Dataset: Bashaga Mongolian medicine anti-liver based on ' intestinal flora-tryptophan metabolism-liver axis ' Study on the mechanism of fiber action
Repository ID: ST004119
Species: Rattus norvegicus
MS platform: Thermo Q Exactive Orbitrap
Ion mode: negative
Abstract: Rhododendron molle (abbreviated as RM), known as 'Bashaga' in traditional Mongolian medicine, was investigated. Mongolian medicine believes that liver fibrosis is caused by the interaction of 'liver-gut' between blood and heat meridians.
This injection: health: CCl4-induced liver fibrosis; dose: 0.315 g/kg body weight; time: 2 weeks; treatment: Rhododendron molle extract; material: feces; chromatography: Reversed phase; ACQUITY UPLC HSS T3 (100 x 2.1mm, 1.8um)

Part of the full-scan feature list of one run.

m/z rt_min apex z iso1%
274.0132 1.56 9.9e4 - -
439.0767 1.56 9.5e4 - -
269.9411 1.56 8.8e4 - -
164.0375 1.56 8.8e4 - -
258.9783 1.56 8.4e4 - -
316.0704 1.56 7.6e4 - -
242.0513 1.56 7.5e4 - -
175.0238 1.56 7.3e4 - -
157.0606 1.56 6.9e4 - -
301.9580 1.56 6.8e4 - -
321.9625 1.56 6.7e4 - -
280.1036 1.56 6.6e4 - -
181.0708 1.56 6.5e4 - -
323.9782 1.56 6.3e4 - -
197.9015 1.56 5.9e4 - -
170.9958 1.59 4.5e5 - -
149.0444 1.59 4.4e5 - -
199.0273 1.59 3.6e5 - -
113.0230 1.59 3.0e5 - -
180.0326 1.59 2.9e5 - -
195.0502 1.59 2.1e5 - -
248.9704 1.59 1.9e5 - -
178.0711 1.59 1.9e5 - -
268.0858 1.59 1.5e5 - -
201.9198 1.59 1.2e5 - -
143.0338 1.59 1.2e5 - -
277.9730 1.59 1.1e5 - -
262.9606 1.59 9.9e4 - -
303.9519 1.59 9.5e4 - -
347.0751 1.59 9.4e4 - -
180.8987 1.59 9.2e4 - -
225.0181 1.59 9.0e4 - -
267.0290 1.59 8.8e4 - -
210.9910 1.59 8.6e4 - -
237.0609 1.59 8.6e4 - -
242.0335 1.59 8.6e4 - -
356.1458 1.59 8.0e4 - -
285.0283 1.59 7.8e4 - -
283.9392 1.59 7.4e4 - -
209.0229 1.59 7.3e4 - -
152.9947 1.59 7.3e4 - -
276.0292 1.59 7.2e4 - -
316.8926 1.59 6.8e4 - -
187.0715 1.59 5.9e4 - -
132.0654 1.59 5.6e4 - -
257.0334 1.59 5.5e4 - -
181.9165 1.59 5.1e4 - -
138.8887 1.59 4.7e4 - -
244.1662 1.59 4.3e4 - -
200.9722 1.59 4.2e4 - -
273.0290 1.59 3.9e4 - -
291.1196 1.59 3.8e4 - -
296.0444 1.59 3.7e4 - -
189.0872 1.59 3.3e4 - -
224.8263 1.63 3.8e5 - -
237.9331 1.63 3.1e5 - -
309.8869 1.63 2.6e5 - -
247.9621 1.63 2.5e5 - -
311.8839 1.63 2.4e5 - -
237.0182 1.63 2.1e5 - -
131.0337 1.63 1.8e5 - -
176.8359 1.63 1.7e5 - -
171.9455 1.63 1.3e5 - -
219.0615 1.63 7.5e4 - -
183.8778 1.63 7.5e4 - -
349.0093 1.63 6.5e4 - -
271.9148 1.63 6.3e4 - -
233.0774 1.63 6.2e4 - -
212.0227 1.63 5.5e4 - -
286.9535 1.63 5.5e4 - -
250.0929 1.63 5.2e4 - -
222.8292 1.66 4.9e5 - -
188.9966 1.66 4.0e5 - -
380.9239 1.66 2.7e5 - -
382.9208 1.66 2.7e5 - -
159.0764 1.66 2.0e5 - -
300.0392 1.66 2.0e5 - -
179.0010 1.66 2.0e5 - -
323.1454 1.66 8.6e4 - -
308.9706 1.66 8.0e4 - -
321.1301 1.66 7.8e4 - -
250.9976 1.66 7.3e4 - -
255.0177 1.66 7.1e4 - -
141.0016 1.66 6.4e4 - -
407.0959 1.66 6.3e4 - -
246.1091 1.66 6.3e4 - -
146.0811 1.66 6.3e4 - -
264.9524 1.66 5.2e4 - -
176.0917 1.66 5.2e4 - -
159.9749 1.66 4.4e4 - -
207.0074 1.66 4.0e4 - -
305.0988 1.66 3.8e4 - -
209.0118 1.70 4.8e5 - -
220.0820 1.70 4.1e5 - -
266.0880 1.70 4.0e5 - -
101.0230 1.70 3.5e5 - -
221.0661 1.70 2.5e5 - -
344.9471 1.70 2.5e5 - -
459.0446 1.70 2.2e5 - -
484.0154 1.70 1.8e5 - -
